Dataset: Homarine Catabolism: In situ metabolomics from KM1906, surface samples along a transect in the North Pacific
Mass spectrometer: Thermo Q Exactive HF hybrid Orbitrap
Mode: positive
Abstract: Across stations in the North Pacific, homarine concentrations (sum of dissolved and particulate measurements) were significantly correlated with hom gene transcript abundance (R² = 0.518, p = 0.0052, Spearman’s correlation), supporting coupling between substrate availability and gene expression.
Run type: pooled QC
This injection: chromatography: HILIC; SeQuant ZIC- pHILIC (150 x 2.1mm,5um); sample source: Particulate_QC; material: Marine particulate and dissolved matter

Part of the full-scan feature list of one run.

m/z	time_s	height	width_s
520.356	178	4.7e4	49
204.143	178	3.6e4	28
284.149	178	3.6e4	27
168.096	179	8.7e4	28
235.098	179	5.0e4	19
181.015	179	3.9e4	28
131.076	180	1.1e5	15
175.039	180	4.5e4	16
281.150	180	4.4e4	31
167.093	180	4.1e4	28
148.097	180	3.5e4	16
223.108	182	3.1e4	28
186.953	182	3.0e4	73
253.108	182	8.5e4	17
312.229	183	3.5e4	48
166.061	184	1.6e5	22
180.982	186	4.8e4	152
95.050	187	5.4e4	30
245.194	187	3.4e4	170
94.546	193	6.0e4	33
136.062	193	2.4e5	6
153.102	193	4.0e4	30
221.096	197	9.8e4	34
94.547	198	4.1e4	6
212.212	198	3.4e4	110
340.268	199	8.6e4	79
128.071	199	7.0e4	17
134.081	200	3.5e4	18
150.078	202	6.3e4	21
214.984	202	3.4e4	177
131.118	203	1.7e5	153
152.057	203	1.2e5	26
247.111	203	3.4e4	48
188.128	204	1.2e5	25
225.087	204	6.8e4	22
139.050	204	2.2e5	45
233.186	204	8.5e4	26
165.991	205	3.8e4	115
354.337	205	3.1e4	19
170.118	206	1.4e5	25
152.068	206	4.0e4	16
124.112	207	4.5e4	30
493.328	207	3.1e4	68
227.321	207	3.1e4	104
93.045	208	6.0e4	52
172.087	209	1.2e5	16
168.066	209	6.0e4	17
87.056	209	3.6e4	91
536.166	209	3.2e4	7
171.138	210	4.3e4	291
397.166	210	3.6e4	10
154.077	211	6.4e4	18
262.144	211	3.1e4	161
254.115	212	7.3e4	23
170.078	212	7.1e4	18
125.079	212	3.2e4	13
172.091	213	8.5e4	20
158.081	213	3.1e4	62
222.099	214	9.0e4	22
137.059	214	4.6e4	10
180.088	214	4.5e4	19
170.100	214	3.1e4	39
94.546	214	7.0e4	39
273.095	214	3.6e4	60
548.151	214	3.5e4	22
502.090	217	1.4e5	25
215.139	217	6.2e4	51
173.100	217	5.7e4	10
178.072	217	4.7e4	18
303.145	217	4.7e4	26
98.061	217	3.5e4	28
366.373	217	3.3e4	76
331.198	218	5.5e4	29
244.264	218	3.9e4	85
192.087	218	3.4e4	12
82.053	218	3.1e4	53
290.171	219	6.5e4	33
223.108	219	6.0e4	19
107.061	219	4.7e4	19
117.111	219	3.9e4	103
282.143	219	3.1e4	16
219.134	220	2.4e5	39
75.100	220	2.2e5	5
547.148	220	1.7e5	28
112.062	220	1.7e5	15
253.106	220	1.2e5	25
111.056	220	5.1e4	35
96.056	220	5.1e4	12
170.027	220	4.1e4	32
141.066	220	4.0e4	26
120.056	220	3.9e4	15
275.277	220	3.5e4	5
334.311	220	3.2e4	58
493.328	220	3.1e4	21
116.071	221	1.5e5	29
270.134	221	4.2e4	37
361.208	221	3.3e4	40
251.106	222	5.3e4	33
151.116	222	4.4e4	8
321.166	222	3.1e4	8
119.036	223	3.1e4	21
110.072	224	3.8e4	42
276.135	224	3.6e4	20
215.068	224	6.8e4	31
149.117	224	3.6e4	52
216.060	225	3.7e4	56
84.081	225	3.0e4	21
127.033	226	7.2e4	48
264.160	226	3.7e4	53
316.285	226	3.2e4	102
194.123	227	5.5e4	8
391.961	227	5.2e4	136
150.085	227	3.2e4	53
200.968	227	3.1e4	60
227.201	227	3.0e4	70
164.101	228	9.0e4	11
142.086	228	3.5e4	41
99.092	228	3.0e4	157
269.161	229	1.0e5	40
261.121	229	4.0e4	77
324.217	229	3.5e4	41
137.081	229	3.4e4	19
294.145	230	7.8e4	51
143.118	230	4.3e4	11
284.295	230	3.0e4	36
230.248	231	1.2e5	29
243.134	231	3.3e4	62
138.055	231	3.2e4	89
256.264	232	7.8e4	182
143.082	232	3.1e4	26
118.123	233	2.2e5	27
194.067	233	1.6e5	28
206.067	233	9.2e4	20
315.301	233	6.8e4	20
193.002	234	1.3e5	336
368.098	234	5.5e4	47
95.050	234	4.8e4	19
154.053	235	1.4e5	11
261.164	235	3.5e4	43
180.102	235	3.5e4	20
195.081	235	3.3e4	58
354.051	236	2.0e5	39
292.014	236	1.8e5	304
291.105	236	5.2e4	84
234.185	236	4.4e4	32
709.515	236	3.7e4	27
169.002	236	3.3e4	183
258.170	238	3.4e4	14
270.038	238	3.4e4	50
191.164	238	3.2e4	49
194.997	239	6.3e4	189
249.154	239	4.0e4	13
156.102	239	3.4e4	63
192.105	240	5.4e4	22
338.056	240	5.0e4	16
198.149	240	3.3e4	125
150.078	240	3.2e4	21
276.108	241	5.2e4	65
112.051	245	1.9e5	27
82.053	245	3.2e4	28
196.091	246	3.9e4	44
204.123	247	7.7e4	31
384.359	247	4.7e4	164
115.087	248	1.2e5	14
188.038	248	5.0e4	17
170.081	248	4.3e4	43
226.082	248	3.8e4	19
102.092	249	1.7e5	72
170.048	249	8.7e4	33
120.102	251	3.9e4	10
140.143	254	6.4e4	46
384.157	255	6.2e4	34
94.547	256	6.3e4	7
271.275	256	5.3e4	192
70.066	257	1.8e5	53
129.102	258	1.8e5	18
99.056	258	4.8e4	37
261.243	258	3.1e4	36
124.041	259	1.3e5	25
377.146	259	3.1e4	27
313.176	261	3.1e4	42
84.081	262	7.3e4	20
663.454	262	3.4e4	112
115.076	263	3.2e4	13
95.050	264	5.2e4	36
419.316	264	5.1e4	96
122.547	264	4.5e4	6
175.108	264	3.1e4	42
94.546	265	7.0e4	7
397.166	265	3.1e4	53
105.034	266	4.2e4	58
75.100	267	2.2e5	75
199.169	267	4.3e4	178
236.074	267	3.6e4	64
227.319	267	3.5e4	9
197.129	267	3.3e4	37
317.182	267	3.0e4	46
327.078	268	3.0e4	35
209.052	268	3.2e4	20
94.546	269	8.3e4	12
